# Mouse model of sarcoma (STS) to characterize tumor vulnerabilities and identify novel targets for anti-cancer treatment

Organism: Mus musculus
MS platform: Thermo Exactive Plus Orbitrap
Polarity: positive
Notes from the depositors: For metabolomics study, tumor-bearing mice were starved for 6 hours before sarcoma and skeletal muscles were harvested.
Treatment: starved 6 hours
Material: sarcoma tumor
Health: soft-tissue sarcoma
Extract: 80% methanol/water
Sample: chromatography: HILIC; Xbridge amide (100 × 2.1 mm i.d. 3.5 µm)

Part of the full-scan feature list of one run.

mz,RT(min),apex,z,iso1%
506.783,9.00,1.5e5,-,-
138.933,9.00,1.4e5,-,-
846.740,9.00,1.4e5,-,-
813.725,9.00,1.3e5,-,-
668.262,9.00,1.2e5,-,-
744.770,9.00,1.2e5,-,-
380.840,9.00,1.2e5,-,-
124.923,9.00,1.2e5,-,-
710.826,9.00,1.2e5,-,-
280.866,9.00,1.1e5,-,-
654.743,9.00,1.0e5,-,-
752.720,9.00,1.0e5,-,-
329.966,9.00,1.0e5,-,-
448.760,9.00,1.0e5,-,-
718.249,9.00,8.4e4,2,136
572.883,9.00,8.3e4,-,-
410.804,9.00,8.2e4,-,-
686.836,9.00,7.4e4,-,-
782.765,9.00,7.4e4,-,-
696.284,9.00,7.4e4,-,-
762.764,9.00,6.8e4,-,-
614.849,9.00,6.4e4,-,-
508.781,9.00,3.8e4,-,-
518.830,9.00,3.7e4,-,-
544.739,9.00,3.4e4,-,-
80.755,9.00,3.2e4,-,-
107.717,9.00,3.1e4,-,-
224.821,9.00,2.7e4,-,-
670.761,9.02,4.4e5,1,12
614.809,9.02,4.0e5,-,-
388.861,9.02,3.9e5,-,-
617.772,9.02,3.7e5,-,-
716.748,9.02,3.5e5,-,-
684.787,9.02,3.4e5,-,-
866.714,9.02,3.0e5,-,-
638.739,9.02,2.8e5,1,59
647.792,9.02,2.7e5,1,51
717.748,9.02,2.6e5,1,43
695.781,9.02,2.6e5,-,-
696.781,9.02,2.5e5,1,55
572.780,9.02,2.5e5,-,-
552.810,9.02,2.5e5,-,-
83.222,9.02,2.4e5,-,-
687.727,9.02,2.1e5,1,69
588.810,9.02,1.8e5,-,-
598.804,9.02,1.6e5,1,53
745.771,9.02,1.6e5,1,52
632.802,9.02,1.6e5,-,-
646.793,9.02,1.6e5,-,-
735.717,9.02,1.5e5,-,-
77.927,9.02,1.4e5,-,-
834.693,9.02,1.4e5,1,74
637.740,9.02,1.4e5,-,-
768.710,9.02,1.4e5,-,-
378.843,9.02,1.3e5,-,-
236.906,9.02,1.2e5,-,-
883.681,9.02,1.1e5,-,-
334.919,9.02,1.1e5,-,-
712.787,9.02,1.1e5,-,-
418.854,9.02,1.1e5,-,-
795.755,9.02,1.0e5,-,-
808.765,9.02,1.0e5,-,-
766.239,9.02,1.0e5,-,-
667.262,9.02,9.7e4,-,-
609.719,9.02,8.7e4,-,-
346.910,9.02,8.5e4,-,-
616.807,9.02,8.5e4,-,-
854.659,9.02,8.5e4,-,-
717.249,9.02,8.3e4,-,-
358.854,9.02,8.3e4,-,-
583.280,9.02,6.6e4,-,-
282.863,9.02,6.0e4,-,-
317.869,9.02,6.0e4,-,-
132.211,9.02,4.0e4,-,-
458.789,9.02,3.4e4,-,-
616.786,9.02,3.3e4,-,-
392.907,9.04,4.2e5,-,-
474.803,9.04,3.7e5,-,-
706.695,9.04,2.8e5,1,28
650.787,9.04,2.6e5,-,-
589.750,9.04,2.2e5,1,46
588.752,9.04,1.9e5,-,-
490.834,9.04,1.8e5,-,-
390.859,9.04,1.8e5,-,-
572.761,9.04,1.7e5,-,-
736.716,9.04,1.6e5,-,-
236.903,9.04,1.5e5,-,-
784.705,9.04,1.1e5,-,-
652.786,9.04,1.1e5,-,-
833.695,9.04,1.0e5,-,-
618.274,9.04,1.0e5,-,-
597.805,9.04,9.5e4,-,-
800.713,9.04,7.5e4,-,-
290.867,9.04,7.1e4,-,-
312.828,9.04,3.4e4,-,-
291.887,9.06,4.0e5,-,-
804.672,9.06,3.4e5,-,-
624.750,9.06,3.0e5,-,-
234.902,9.06,1.9e5,-,-
136.958,9.06,1.9e5,-,-
686.728,9.06,1.7e5,-,-
136.924,9.06,1.4e5,-,-
756.683,9.06,1.4e5,1,47
737.714,9.06,1.4e5,1,56
394.905,9.06,1.3e5,-,-
652.744,9.06,1.3e5,-,-
786.703,9.06,1.3e5,-,-
554.809,9.06,1.2e5,-,-
604.760,9.06,1.1e5,-,-
540.763,9.06,9.8e4,-,-
588.861,9.06,9.7e4,-,-
539.763,9.06,9.0e4,-,-
94.933,9.06,8.7e4,-,-
234.958,9.06,8.6e4,-,-
534.806,9.06,8.5e4,-,-
688.228,9.06,7.4e4,-,-
94.926,9.06,7.3e4,-,-
690.721,9.06,6.9e4,-,-
334.865,9.06,6.1e4,-,-
864.216,9.06,6.1e4,-,-
302.905,9.06,5.6e4,-,-
278.952,9.07,4.9e5,-,-
608.719,9.07,3.5e5,-,-
430.795,9.07,2.3e5,-,-
610.718,9.07,2.0e5,-,-
378.927,9.07,1.3e5,-,-
178.865,9.07,7.9e4,-,-
634.761,9.07,7.4e4,-,-
150.956,9.07,5.7e4,-,-
592.744,9.07,5.4e4,-,-
788.700,9.07,5.0e4,-,-
571.765,9.07,4.4e4,-,-
176.868,9.09,3.6e5,-,-
412.765,9.09,3.5e5,-,-
176.869,9.09,3.4e5,-,-
179.877,9.09,1.5e5,-,-
632.760,9.09,1.0e5,-,-
176.888,9.09,9.3e4,-,-
566.708,9.09,8.4e4,-,-
176.861,9.09,7.1e4,-,-
657.707,9.09,6.1e4,-,-
658.706,9.09,5.8e4,-,-
136.919,9.09,5.2e4,-,-
265.070,9.09,4.8e4,-,-
136.961,9.09,4.1e4,-,-
246.170,9.09,4.0e4,-,-
178.882,9.09,3.9e4,-,-
510.799,9.09,3.7e4,-,-
176.884,9.11,2.7e5,-,-
350.896,9.11,1.4e5,-,-
194.033,9.11,8.6e4,-,-
572.742,9.11,8.5e4,-,-
94.934,9.11,8.1e4,-,-
112.896,9.11,6.8e4,-,-
808.652,9.11,6.3e4,-,-
280.950,9.13,1.6e5,-,-
176.886,9.13,1.4e5,-,-
336.853,9.13,7.5e4,-,-
136.951,9.13,7.1e4,-,-
334.816,9.13,6.9e4,-,-
136.959,9.13,6.7e4,-,-
670.718,9.13,5.2e4,-,-
672.718,9.13,4.6e4,-,-
550.677,9.13,4.5e4,-,-
352.893,9.13,4.5e4,-,-
140.918,9.13,4.4e4,-,-
116.071,9.13,4.4e4,-,-
201.934,9.13,4.4e4,-,-
136.889,9.13,4.3e4,-,-
432.842,9.13,4.1e4,-,-
468.731,9.13,4.1e4,-,-
648.653,9.13,3.9e4,-,-
318.784,9.13,3.9e4,-,-
494.768,9.13,3.6e4,-,-
512.721,9.13,3.0e4,-,-
374.854,9.13,2.7e4,-,-
232.842,9.15,3.5e5,-,-
276.832,9.15,2.0e5,-,-
236.941,9.15,1.2e5,-,-
234.840,9.15,1.2e5,-,-
474.766,9.15,1.1e5,-,-
252.806,9.15,9.8e4,-,-
296.928,9.15,7.0e4,-,-
476.745,9.15,5.8e4,-,-
176.850,9.15,5.7e4,-,-
179.982,9.15,5.3e4,-,-
388.720,9.15,4.7e4,-,-
476.764,9.15,4.6e4,-,-
308.773,9.15,4.1e4,-,-
574.741,9.15,3.9e4,-,-
295.933,9.15,3.5e4,-,-
387.011,9.15,3.4e4,-,-
269.945,9.15,3.4e4,-,-
244.910,9.15,3.1e4,-,-
476.782,9.15,2.9e4,-,-
283.150,9.15,2.7e4,-,-
94.045,9.15,2.4e4,-,-
96.934,9.15,2.3e4,-,-
178.951,9.15,2.3e4,-,-
261.984,9.15,2.1e4,-,-
316.786,9.17,2.6e5,-,-
231.989,9.17,2.1e5,-,-
370.754,9.17,1.5e5,-,-
252.919,9.17,1.4e5,-,-
376.788,9.17,1.3e5,-,-
306.775,9.17,1.1e5,-,-
207.989,9.17,1.1e5,-,-
232.074,9.17,8.6e4,-,-
414.744,9.17,8.5e4,-,-
278.830,9.17,6.7e4,-,-
372.752,9.17,6.1e4,-,-
336.915,9.17,5.0e4,-,-
378.787,9.17,5.0e4,-,-
296.067,9.17,4.9e4,-,-
233.079,9.17,4.6e4,-,-
220.910,9.17,4.4e4,-,-
298.993,9.17,4.3e4,-,-
336.949,9.17,4.1e4,-,-
276.877,9.17,3.9e4,-,-
452.700,9.17,3.8e4,-,-
634.740,9.17,3.8e4,-,-
238.940,9.17,3.3e4,-,-
246.005,9.17,3.3e4,-,-
296.145,9.17,2.8e4,-,-
672.697,9.17,2.7e4,-,-
137.071,9.17,2.5e4,-,-
236.888,9.19,7.0e4,-,-
227.114,9.19,6.6e4,-,-
200.069,9.19,4.4e4,-,-
194.877,9.19,3.9e4,-,-
349.055,9.19,3.8e4,-,-
313.144,9.19,3.3e4,-,-
200.912,9.19,2.9e4,-,-
141.005,9.19,2.1e4,-,-
184.074,9.21,2.9e5,-,-
298.814,9.21,2.4e5,-,-
158.013,9.21,2.1e5,-,-
116.986,9.21,1.4e5,-,-
98.984,9.21,6.5e4,-,-
218.150,9.21,6.5e4,-,-
160.046,9.21,6.0e4,-,-
181.029,9.21,5.6e4,-,-
160.133,9.21,5.0e4,-,-
89.107,9.21,4.3e4,-,-
167.049,9.21,4.0e4,-,-
246.156,9.21,3.9e4,-,-
274.105,9.21,3.7e4,-,-
137.046,9.21,3.4e4,-,-
189.053,9.21,2.7e4,-,-
190.003,9.21,2.6e4,-,-
196.878,9.23,3.6e5,-,-
216.868,9.23,1.9e5,-,-
194.118,9.23,1.9e5,-,-
276.908,9.23,1.6e5,-,-
126.103,9.23,1.2e5,-,-
170.033,9.23,1.2e5,-,-
176.933,9.23,5.9e4,-,-
109.076,9.23,4.6e4,-,-
119.019,9.23,4.2e4,-,-
112.087,9.23,4.1e4,-,-
166.052,9.23,3.8e4,-,-
152.022,9.23,3.1e4,-,-
101.071,9.23,3.0e4,-,-
124.087,9.23,2.7e4,-,-
91.054,9.23,2.4e4,-,-
80.951,9.26,1.8e5,-,-
158.922,9.26,1.1e5,-,-
216.015,9.26,9.2e4,-,-
255.098,9.26,3.2e4,-,-
496.901,9.27,5.2e5,-,-
578.905,9.27,4.8e5,-,-
406.911,9.27,3.9e5,-,-
488.915,9.27,3.6e5,-,-
282.897,9.27,3.1e5,-,-
184.920,9.27,2.7e5,-,-
226.931,9.27,2.4e5,-,-
160.959,9.27,2.2e5,-,-
594.879,9.27,2.2e5,-,-
512.875,9.27,2.0e5,-,-
348.869,9.27,2.0e5,-,-
406.968,9.27,1.6e5,-,-
80.954,9.27,1.5e5,-,-
676.881,9.27,1.4e5,-,-
438.859,9.27,1.3e5,-,-
454.891,9.27,1.3e5,-,-
262.907,9.27,1.3e5,-,-
372.887,9.27,1.3e5,-,-
360.959,9.27,1.2e5,-,-
392.916,9.27,9.7e4,-,-
326.906,9.27,9.6e4,-,-
474.920,9.27,9.3e4,-,-
520.863,9.27,8.7e4,-,-
537.904,9.27,8.0e4,-,-
758.884,9.27,7.9e4,-,-
602.866,9.27,7.7e4,-,-
692.855,9.27,6.5e4,-,-
318.948,9.27,6.3e4,-,-
268.922,9.27,5.9e4,-,-
462.878,9.27,5.3e4,-,-
270.957,9.29,3.4e5,-,-
430.929,9.29,3.0e5,-,-
104.995,9.29,2.9e5,-,-
570.917,9.29,2.6e5,-,-
200.041,9.29,2.0e5,-,-
186.985,9.29,2.0e5,-,-
742.911,9.29,1.4e5,-,-
352.960,9.29,9.6e4,-,-
536.894,9.29,9.4e4,-,-
684.869,9.29,9.3e4,-,-
582.898,9.29,6.8e4,-,-
294.918,9.29,6.6e4,-,-
636.946,9.31,4.6e5,1,15
628.959,9.31,3.7e5,-,-
694.988,9.31,3.6e5,1,20
512.933,9.31,2.5e5,1,47
718.950,9.31,2.4e5,-,-
660.908,9.31,2.3e5,-,-
575.977,9.31,2.1e5,-,-
652.921,9.31,2.0e5,-,-
800.952,9.31,1.9e5,-,-
750.898,9.31,1.8e5,-,-
599.939,9.31,1.6e5,-,-
574.911,9.31,1.4e5,-,-
594.936,9.31,1.3e5,1,56
408.964,9.31,1.3e5,-,-
525.923,9.31,1.2e5,-,-
498.470,9.31,1.1e5,-,-
488.971,9.31,1.1e5,-,-
547.458,9.31,1.0e5,2,94
460.925,9.31,1.0e5,-,-
207.973,9.31,1.0e5,-,-
566.924,9.31,9.3e4,-,-
792.965,9.31,7.8e4,-,-
484.921,9.31,7.7e4,-,-
656.914,9.31,7.5e4,-,-
627.893,9.31,7.4e4,-,-
463.887,9.31,6.9e4,-,-
128.937,9.31,5.9e4,-,-
618.896,9.31,5.3e4,-,-
551.333,9.31,4.6e4,-,-
726.937,9.33,5.1e5,1,20
392.990,9.33,4.9e5,-,-
578.962,9.33,4.6e5,1,60
418.989,9.33,4.4e5,-,-
390.994,9.33,4.2e5,-,-
472.997,9.33,4.1e5,-,-
246.933,9.33,3.8e5,-,-
329.007,9.33,3.7e5,1,22
336.986,9.33,3.5e5,-,-
438.917,9.33,3.3e5,-,-
172.980,9.33,3.2e5,-,-
556.996,9.33,3.2e5,-,-
526.989,9.33,3.1e5,2,38
808.940,9.33,3.0e5,-,-
567.991,9.33,3.0e5,-,-
500.993,9.33,3.0e5,-,-
474.993,9.33,2.9e5,-,-
843.020,9.33,2.9e5,-,-
485.987,9.33,2.7e5,-,-
90.977,9.33,2.6e5,-,-
505.955,9.33,2.6e5,-,-
376.942,9.33,2.5e5,-,-
866.981,9.33,2.4e5,-,-
534.976,9.33,2.4e5,-,-
587.958,9.33,2.3e5,-,-
517.936,9.33,2.2e5,-,-
586.892,9.33,2.1e5,-,-
278.945,9.33,2.1e5,-,-
504.889,9.33,2.1e5,-,-
550.951,9.33,2.1e5,-,-
668.895,9.33,2.0e5,-,-
638.999,9.33,2.0e5,-,-
558.937,9.33,2.0e5,-,-
591.952,9.33,1.8e5,-,-
540.949,9.33,1.8e5,-,-
776.991,9.33,1.8e5,-,-
476.934,9.33,1.8e5,-,-
602.923,9.33,1.8e5,-,-
608.992,9.33,1.8e5,-,-
710.963,9.33,1.7e5,-,-
411.010,9.33,1.7e5,-,-
360.947,9.33,1.6e5,-,-
212.972,9.33,1.5e5,-,-
518.966,9.33,1.5e5,-,-
328.937,9.33,1.4e5,-,-
582.996,9.33,1.4e5,-,-
640.940,9.33,1.3e5,-,-
508.991,9.33,1.2e5,-,-
681.940,9.33,1.2e5,-,-
603.932,9.33,1.2e5,-,-
832.901,9.33,1.1e5,-,-
310.987,9.33,1.1e5,-,-
493.014,9.33,1.1e5,-,-
824.913,9.33,1.1e5,-,-
734.923,9.33,1.1e5,-,-
529.916,9.33,1.1e5,-,-
669.960,9.33,1.0e5,-,-
533.910,9.33,1.0e5,-,-
890.941,9.33,1.0e5,-,-
606.957,9.33,9.9e4,-,-
